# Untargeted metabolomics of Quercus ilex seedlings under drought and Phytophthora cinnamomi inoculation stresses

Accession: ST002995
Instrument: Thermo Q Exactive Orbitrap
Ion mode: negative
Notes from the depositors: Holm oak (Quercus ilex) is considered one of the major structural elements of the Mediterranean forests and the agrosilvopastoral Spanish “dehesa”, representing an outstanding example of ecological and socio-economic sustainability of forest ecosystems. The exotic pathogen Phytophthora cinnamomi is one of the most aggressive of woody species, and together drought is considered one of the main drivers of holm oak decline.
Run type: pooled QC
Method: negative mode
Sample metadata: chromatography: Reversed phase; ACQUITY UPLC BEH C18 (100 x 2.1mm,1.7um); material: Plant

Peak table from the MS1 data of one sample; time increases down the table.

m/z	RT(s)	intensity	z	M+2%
446.2675	543	2.5e6	-	-
293.0489	543	2.2e6	1	-
89.0243	543	1.3e6	-	-
530.2706	543	4.3e6	1	5
384.2671	544	1.4e6	1	30
693.3850	544	3.2e6	1	-
761.3727	544	1.4e6	1	-
893.4301	544	1.3e6	1	19
93.4986	544	1.1e6	-	-
93.4967	544	9.3e5	-	-
977.4337	544	1.4e6	1	22
462.2836	544	8.1e5	1	-
561.2920	545	3.2e6	1	9
627.2630	545	2.7e6	1	-
559.2755	545	9.0e6	1	-
250.9644	545	1.1e6	-	-
248.9738	545	8.2e5	-	-
445.2442	546	8.9e5	1	-
78.9589	546	2.1e6	-	-
144.9233	547	2.5e6	-	-
679.4056	547	4.6e6	1	12
747.3949	547	3.7e6	1	11
765.3518	547	1.2e6	1	-
763.3882	548	5.6e6	1	11
781.3468	548	1.4e6	1	18
89.0243	548	1.2e6	-	-
339.2536	549	8.5e5	1	-
575.3069	549	7.8e5	1	-
112.9813	549	3.0e6	-	-
131.9442	549	1.7e6	-	-
693.3850	550	3.5e6	1	-
269.1216	550	3.4e6	1	-
349.2147	550	4.1e6	1	32
309.2069	550	2.2e6	1	-
761.3727	550	1.4e6	1	-
78.9589	551	2.0e6	-	-
131.9442	551	1.9e6	-	-
184.9158	551	1.1e6	-	-
781.3469	553	2.0e6	1	17
831.3758	553	9.6e5	1	15
747.3707	553	8.2e5	1	-
763.3882	553	6.6e6	1	13
112.9822	553	2.8e6	-	-
280.8980	554	8.0e5	-	-
825.4641	554	4.5e6	1	17
561.2913	554	3.4e6	1	9
893.4513	554	1.4e6	1	17
89.0243	554	1.2e6	-	-
239.0672	555	1.8e6	1	-
575.3068	555	1.1e6	1	-
115.9205	556	5.5e6	-	-
233.1545	556	2.2e6	1	-
78.9590	556	2.1e6	-	-
144.9233	557	3.3e6	-	-
131.9442	557	1.8e6	-	-
112.9814	557	3.2e6	-	-
144.9233	558	3.3e6	-	-
341.2693	558	2.8e6	1	3
117.9286	558	2.6e6	-	-
78.9590	559	2.0e6	-	-
99.9256	559	1.2e6	-	-
131.9442	559	2.0e6	-	-
269.1311	560	5.1e6	1	-
91.0036	560	3.5e6	-	-
99.9257	561	1.2e6	-	-
115.9205	561	5.8e6	-	-
387.2862	561	1.4e6	1	-
679.4057	562	1.4e6	1	13
115.9205	563	5.5e6	-	-
623.3174	563	7.6e5	1	-
533.3481	563	4.6e6	1	7
487.3426	563	4.3e6	1	7
266.9188	563	2.6e6	-	-
555.3298	563	1.9e6	1	6
427.2335	564	7.7e5	1	-
78.9590	565	2.0e6	-	-
825.4640	565	5.8e6	1	14
893.4513	565	2.1e6	1	13
115.9205	566	5.4e6	-	-
360.2753	566	1.2e6	1	-
91.0036	567	3.2e6	-	-
283.1372	567	1.9e6	1	6
144.9233	569	3.1e6	-	-
89.0243	569	1.0e6	-	-
115.9205	569	6.0e6	-	-
413.2543	569	9.9e5	1	-
78.9590	569	1.9e6	-	-
98.9391	570	1.3e6	-	-
131.9442	570	2.1e6	-	-
99.9256	573	1.1e6	-	-
91.0036	574	3.4e6	-	-
144.9233	574	3.3e6	-	-
78.9590	575	1.9e6	-	-
131.9442	575	1.8e6	-	-
197.9631	575	1.3e6	-	-
89.0243	575	1.1e6	-	-
313.2383	577	1.9e6	1	-
221.1545	577	2.4e6	1	-
91.0036	578	3.2e6	-	-
78.9590	578	1.9e6	-	-
112.9823	578	3.1e6	-	-
131.9442	579	1.9e6	-	-
144.9233	579	2.6e6	-	-
291.1965	579	1.6e6	1	-
112.9817	580	3.6e6	-	-
298.1561	580	1.2e6	1	-
99.9257	580	1.0e6	-	-
365.1399	581	7.9e5	1	-
91.0036	581	3.3e6	-	-
269.1311	582	1.0e6	1	-
115.9205	582	5.8e6	-	-
131.9442	582	2.0e6	-	-
229.0253	582	8.1e5	-	-
361.1995	583	4.5e6	1	3
429.1868	583	1.9e6	1	-
115.9205	583	5.9e6	-	-
78.9590	584	1.9e6	-	-
98.9391	585	1.2e6	-	-
471.3477	585	7.7e5	1	-
91.0036	586	3.1e6	1	-
78.9590	587	1.9e6	-	-
115.9205	587	6.0e6	-	-
669.3490	587	1.5e6	1	9
99.9257	587	1.3e6	-	-
250.1447	588	6.8e6	1	-
131.9442	588	2.3e6	-	-
91.0036	588	3.4e6	-	-
315.2537	589	9.8e5	1	-
98.9391	589	1.3e6	-	-
144.9233	590	3.2e6	-	-
198.9315	591	1.0e6	-	-
131.9442	592	2.0e6	-	-
365.1399	592	1.3e6	1	-
144.9233	592	3.1e6	-	-
91.0036	592	2.6e6	-	-
78.9590	593	1.9e6	-	-
115.9205	593	6.1e6	-	-
112.9818	594	3.3e6	-	-
89.0243	594	9.9e5	-	-
115.9205	596	6.3e6	-	-
295.2276	596	3.4e6	1	-
144.9233	596	3.1e6	-	-
78.9589	597	2.0e6	-	-
112.9822	598	3.1e6	-	-
669.3490	599	9.0e5	1	16
131.9442	599	2.1e6	-	-
98.9391	600	1.5e6	-	-
265.1477	600	1.2e6	1	-
91.0036	601	3.5e6	-	-
773.3362	601	1.1e6	1	-
789.3523	601	7.4e6	1	11
166.9936	601	5.4e6	1	-
857.3396	601	2.5e6	1	12
212.9107	601	2.0e6	-	-
78.9589	601	1.6e6	-	-
99.9256	601	1.2e6	-	-
311.2225	601	1.5e6	1	-
144.9233	602	3.2e6	-	-
78.9589	602	1.9e6	-	-
132.9233	604	8.3e5	-	-
78.9589	604	1.7e6	-	-
241.0720	604	7.7e5	-	-
128.9496	604	1.1e6	-	-
419.3012	605	1.0e6	1	-
613.2803	605	1.2e6	-	-
614.2843	605	8.0e5	1	-
562.3145	606	5.9e6	1	7
630.3020	606	1.0e6	1	-
789.3523	606	6.2e6	1	11
857.3395	606	2.0e6	1	10
154.9735	607	3.3e6	-	-
773.3363	607	8.6e5	1	-
115.9205	607	5.9e6	-	-
474.2623	607	3.2e6	1	6
78.9589	607	1.9e6	-	-
295.2274	607	8.7e5	-	-
527.2855	607	8.6e5	1	-
365.2304	607	2.2e6	1	-
433.2184	607	9.7e5	1	-
471.3475	608	6.5e6	1	6
539.3349	608	2.7e6	1	5
144.9232	608	2.7e6	-	-
517.3529	608	2.5e6	1	-
607.3225	608	1.3e6	1	-
112.8190	608	8.3e5	-	-
333.1350	608	4.1e6	1	5
401.1223	608	1.4e6	1	-
131.9442	608	2.0e6	-	-
144.9232	609	2.8e6	-	-
78.9589	609	1.8e6	-	-
297.1526	609	6.7e6	1	7
115.9205	609	6.2e6	-	-
387.1142	610	9.7e5	-	-
259.0432	610	8.3e5	-	-
91.0036	610	3.4e6	-	-
695.2866	610	2.3e6	1	-
611.2833	610	1.5e6	1	-
645.2579	610	1.5e6	1	11
549.2834	610	1.1e6	1	37
131.9442	611	2.2e6	-	-
78.9589	612	1.8e6	-	-
98.9390	612	1.5e6	-	-
562.3146	612	7.8e6	1	6
115.9205	612	6.2e6	-	-
630.3022	612	1.5e6	1	-
131.9442	612	2.3e6	-	-
474.2623	613	4.3e6	1	4
144.9233	613	3.2e6	-	-
99.9256	613	1.2e6	-	-
279.1633	613	7.9e5	-	-
115.9205	613	6.4e6	-	-
379.1557	613	2.0e6	1	-
447.1432	613	7.9e5	1	-
112.9816	615	3.2e6	-	-
478.3899	615	1.7e6	1	-
131.9441	615	2.1e6	-	-
112.9819	615	3.1e6	-	-
723.3803	615	5.1e6	1	9
539.3349	615	1.5e6	1	-
791.3679	615	1.3e6	1	-
277.2168	615	7.9e5	1	-
471.3475	616	2.6e6	1	6
695.2867	616	2.1e6	1	8
517.3528	616	1.7e6	1	-
611.2833	616	1.4e6	1	-
645.2579	616	1.2e6	1	-
549.2833	616	9.7e5	1	-
607.3223	616	8.0e5	1	-
131.9441	616	2.1e6	-	-
553.2627	617	2.8e6	1	-
115.9205	617	6.2e6	-	-
144.9232	617	3.0e6	-	-
485.2754	617	5.7e6	1	-
299.2588	617	3.7e6	1	-
249.1494	617	2.9e6	1	-
131.9441	617	2.1e6	-	-
78.9589	618	1.8e6	-	-
98.9390	620	1.4e6	-	-
723.3803	621	3.4e6	1	11
564.3301	621	2.0e6	1	-
791.3679	621	1.0e6	1	-
476.2780	621	1.8e6	1	-
115.9205	621	6.3e6	-	-
101.9336	621	4.6e6	-	-
144.9233	621	3.5e6	-	-
131.9442	622	2.2e6	-	-
78.9589	623	1.8e6	-	-
519.3685	623	1.6e6	1	-
587.3560	623	1.5e6	1	-
561.3275	624	7.6e6	1	6
629.3151	624	1.4e6	1	-
428.2075	624	8.2e5	1	-
883.4692	625	8.2e5	1	-
577.2682	625	3.3e6	1	5
593.2728	625	3.1e6	1	7
699.3802	626	4.0e6	1	9
767.3682	626	1.1e6	1	-
279.1633	626	7.7e5	-	-
564.3301	626	2.6e6	1	-
78.9589	626	1.7e6	-	-
476.2779	627	2.4e6	1	-
115.9205	628	6.3e6	-	-
114.9896	628	2.3e6	-	-
102.9319	628	1.2e6	-	-
116.9208	628	8.7e5	-	-
377.1611	628	1.6e6	1	-
131.9442	629	2.1e6	-	-
561.3275	629	6.5e6	1	7
144.9233	629	3.1e6	-	-
99.9257	629	1.3e6	-	-
629.3152	629	1.2e6	1	-
78.9589	629	1.7e6	-	-
91.0036	630	3.2e6	-	-
519.3685	630	1.1e6	-	-
725.3964	630	8.6e5	1	-
487.2911	631	1.0e6	1	-
699.3803	631	5.9e6	1	9
767.3680	631	1.6e6	1	9
505.3019	631	1.4e6	1	-
115.9205	632	6.2e6	-	-
131.9442	632	2.1e6	-	-
577.2683	632	1.9e6	1	-
144.9233	632	3.5e6	-	-
393.1715	633	7.3e6	1	4
461.1590	633	2.7e6	1	-
379.1556	633	1.7e6	1	-
529.1460	633	1.3e6	1	-
115.9205	633	5.9e6	-	-
91.0036	633	2.6e6	-	-
379.2337	633	8.8e5	1	-
271.2277	634	8.7e5	-	-
279.1633	634	2.0e6	1	-
78.9589	634	1.9e6	-	-
851.5160	634	1.5e6	1	18
431.2199	634	8.5e5	1	-
537.3275	634	1.3e6	1	-
91.0036	635	3.0e6	-	-
593.2727	635	1.7e6	1	-
725.3959	635	9.0e5	1	-
566.3458	635	4.0e6	1	7
634.3332	635	8.7e5	1	-
144.9233	636	3.5e6	-	-
131.9442	636	1.9e6	-	-
115.9205	636	5.9e6	-	-
540.3302	636	6.3e6	1	6
608.3177	636	1.3e6	1	-
587.3561	636	1.1e6	1	-
478.2937	636	9.5e5	1	-
519.3684	637	1.0e6	1	-
91.0036	637	2.8e6	-	-
452.2780	637	2.1e6	1	-
505.3017	637	1.2e6	1	-
523.3398	638	5.5e6	1	6
115.9205	638	5.3e6	-	-
501.3585	638	4.2e6	1	-
591.3275	638	2.4e6	1	6
659.3150	638	9.6e5	1	-
353.2000	639	8.4e6	1	4
563.3432	639	2.9e6	1	6
421.1876	639	9.6e5	1	-
144.9233	639	3.2e6	-	-
131.9442	639	2.1e6	-	-
98.9391	639	1.3e6	-	-
537.3276	640	2.0e6	1	-
566.3459	641	3.7e6	1	5
115.9205	641	5.7e6	-	-
463.2912	641	1.3e6	1	-
144.9233	641	2.6e6	-	-
478.2937	641	8.0e5	1	-
248.0798	642	1.3e6	-	-
271.2278	642	1.3e6	1	-
78.9589	643	1.9e6	-	-
91.0036	643	2.7e6	-	-
421.2264	643	2.0e6	1	-
523.3399	643	1.6e6	1	-
455.3527	643	1.4e6	1	-
591.3276	643	1.1e6	1	-
501.3586	643	9.6e5	1	-
563.3431	644	1.8e6	1	-
339.1995	645	4.7e6	1	5
397.2261	645	4.5e6	1	3
78.9589	646	1.9e6	-	-
115.9205	647	5.7e6	-	-
144.9232	647	3.8e6	-	-
131.9442	647	2.1e6	-	-
91.0036	649	2.9e6	-	-
441.2525	649	2.7e6	1	-
78.9589	650	1.9e6	-	-
112.9820	651	3.1e6	-	-
131.9442	652	2.1e6	-	-
144.9233	652	4.1e6	-	-
78.9589	653	2.0e6	-	-
485.2788	653	1.1e6	1	-
115.9205	653	5.7e6	-	-
91.0036	654	2.8e6	-	-
266.9188	654	1.3e6	-	-
144.9233	655	4.0e6	-	-
455.2500	655	1.5e6	1	-
112.9814	656	2.7e6	-	-
115.9205	657	5.9e6	-	-
396.2175	657	2.8e6	1	-
510.2103	657	8.7e5	1	-
461.1590	659	8.7e5	1	-
403.2639	659	7.7e5	1	-
115.9205	660	5.9e6	-	-
469.2655	660	7.7e5	1	-
115.9205	661	6.1e6	-	-
481.2570	661	5.9e6	1	4
131.9442	661	2.2e6	-	-
549.2442	661	9.5e5	1	-
669.5785	662	3.1e6	1	11
737.5656	663	2.7e6	1	9
755.5242	663	1.6e6	1	19
328.9033	663	9.6e5	-	-
78.9589	663	1.9e6	-	-
361.1663	664	1.1e6	1	-
443.2472	664	7.8e5	1	-
91.0036	665	2.7e6	-	-
78.9589	665	2.1e6	-	-
377.2725	666	7.5e6	1	4
115.9205	666	5.6e6	-	-
459.3266	666	1.7e6	1	-
441.2028	667	6.8e6	1	5
115.9205	668	5.6e6	-	-
112.9822	668	2.2e6	-	-
112.9816	669	2.5e6	-	-
115.9205	671	5.6e6	-	-
78.9589	671	2.1e6	-	-
144.9233	672	3.5e6	-	-
91.0036	673	2.8e6	-	-
131.9442	673	1.9e6	-	-
112.9822	674	2.1e6	-	-
78.9589	674	2.1e6	-	-
549.2443	674	8.7e5	-	-
701.5569	674	7.7e5	1	-
481.2570	675	5.4e6	1	4
392.2915	675	8.9e5	-	-
131.9442	676	1.8e6	-	-
391.2883	676	3.5e6	-	-
112.9813	676	2.3e6	-	-
